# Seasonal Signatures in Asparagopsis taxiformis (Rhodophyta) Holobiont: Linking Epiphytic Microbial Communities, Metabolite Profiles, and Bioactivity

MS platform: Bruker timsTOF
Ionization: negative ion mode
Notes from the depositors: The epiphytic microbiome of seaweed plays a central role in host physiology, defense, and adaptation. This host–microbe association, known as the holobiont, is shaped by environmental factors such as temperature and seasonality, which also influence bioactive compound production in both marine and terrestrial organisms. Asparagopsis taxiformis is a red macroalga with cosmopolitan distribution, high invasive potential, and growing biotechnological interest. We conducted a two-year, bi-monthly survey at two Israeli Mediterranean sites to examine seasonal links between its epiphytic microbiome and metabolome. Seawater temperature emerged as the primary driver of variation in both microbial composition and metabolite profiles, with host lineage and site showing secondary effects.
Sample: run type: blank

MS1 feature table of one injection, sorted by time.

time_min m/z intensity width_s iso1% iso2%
10.83 702.300 1.5e3 30 - -
10.83 702.999 1.4e3 24 95 -
10.83 174.954 1.3e3 15 - -
10.83 463.274 1.1e3 13 - -
10.86 221.155 1.5e3 44 - -
10.86 755.427 1.4e3 31 - -
10.86 703.135 1.3e3 21 - -
10.86 703.229 1.3e3 26 - -
10.86 313.113 1.3e3 22 - -
10.86 609.352 1.2e3 11 - -
10.89 503.483 1.5e3 34 - -
10.89 163.043 1.4e3 29 - -
10.89 702.429 1.3e3 15 - -
10.89 702.787 1.2e3 13 104 -
10.89 162.102 1.2e3 18 - -
10.92 419.302 1.5e3 36 - -
10.92 702.941 1.2e3 25 - -
10.92 532.374 1.2e3 17 - -
10.95 661.579 1.5e3 46 - -
10.95 179.038 1.4e3 34 - -
10.95 689.009 1.3e3 13 - -
10.95 947.776 1.3e3 38 - -
10.98 688.427 1.4e3 12 - -
10.98 739.473 1.4e3 26 - -
10.98 799.649 1.3e3 28 - -
10.98 688.821 1.3e3 23 - -
11.00 311.169 1.3e3 25 - -
11.00 653.359 1.3e3 33 - -
11.00 277.182 1.2e3 17 - -
11.03 757.524 1.5e3 35 - -
11.03 815.587 1.4e3 33 - -
11.03 297.244 1.2e3 23 - -
11.03 689.117 1.2e3 16 - -
11.03 308.197 1.2e3 12 - -
11.03 688.383 1.2e3 25 - -
11.05 174.841 1.4e3 48 - -
11.05 671.351 1.4e3 25 - -
11.05 688.797 1.2e3 8 - -
11.07 545.209 1.4e3 14 - -
11.07 174.954 1.3e3 17 - -
11.07 689.083 1.3e3 20 - -
11.07 688.951 1.2e3 10 89 -
11.07 629.368 1.2e3 40 - -
11.07 703.320 1.2e3 12 - -
11.07 725.500 1.1e3 9 - -
11.10 770.488 1.5e3 62 - -
11.10 688.986 1.3e3 12 - -
11.10 688.228 1.1e3 8 - -
11.13 129.056 1.5e3 9 - -
11.13 753.548 1.5e3 44 - -
11.13 693.564 1.2e3 16 - -
11.13 689.117 1.2e3 16 - -
11.15 572.329 1.3e3 18 - -
11.20 367.358 1.5e3 18 - -
11.31 607.456 1.4e3 9 - -
11.54 332.287 1.2e3 9 - -
11.58 152.884 1.4e3 16 - -
11.63 442.810 1.4e3 12 - -
11.65 163.096 1.4e3 6 - -
11.68 176.885 1.4e3 12 - -
11.68 150.887 1.3e3 16 - -
11.70 262.910 1.4e3 6 - -
11.70 181.941 1.4e3 8 - -
11.70 182.937 1.4e3 10 - -
11.73 383.843 1.5e3 7 - -
11.75 217.855 1.5e3 9 - -
11.77 178.844 1.3e3 7 - -
11.79 199.897 1.4e3 9 - -
11.83 376.856 1.4e3 5 - -
11.90 304.857 1.4e3 7 - -
11.95 288.888 1.4e3 13 - -
11.99 469.179 1.3e3 6 - -
12.13 161.894 1.4e3 14 - -
12.13 339.003 1.4e3 13 - -
12.17 362.891 1.4e3 12 - -
12.19 428.861 1.5e3 13 - -
12.19 164.896 1.5e3 17 - -
12.19 579.812 1.4e3 7 - -
12.21 640.783 1.3e3 10 - -
12.24 668.732 1.5e3 8 - -
12.26 540.821 1.5e3 26 - -
12.26 394.853 1.4e3 23 - -
12.26 482.871 1.2e3 11 - -
12.26 245.876 1.1e3 15 - -
12.27 718.315 1.3e3 10 - -
12.29 403.822 1.5e3 20 - -
12.29 580.813 1.5e3 17 - -
12.31 562.800 1.4e3 12 - -
12.41 564.792 1.3e3 20 - -
12.46 220.914 1.5e3 42 - -
12.48 134.973 1.4e3 17 - -
12.60 198.936 1.2e3 21 - -
12.65 330.880 1.5e3 38 - -
12.69 255.233 1.2e3 16 - -
12.70 134.973 1.1e3 7 - -
12.72 158.943 1.4e3 26 - -
12.89 304.901 1.1e3 9 - -
13.08 350.862 1.1e3 8 - -
13.22 201.026 1.4e3 23 - -
13.23 270.942 1.4e3 12 - -
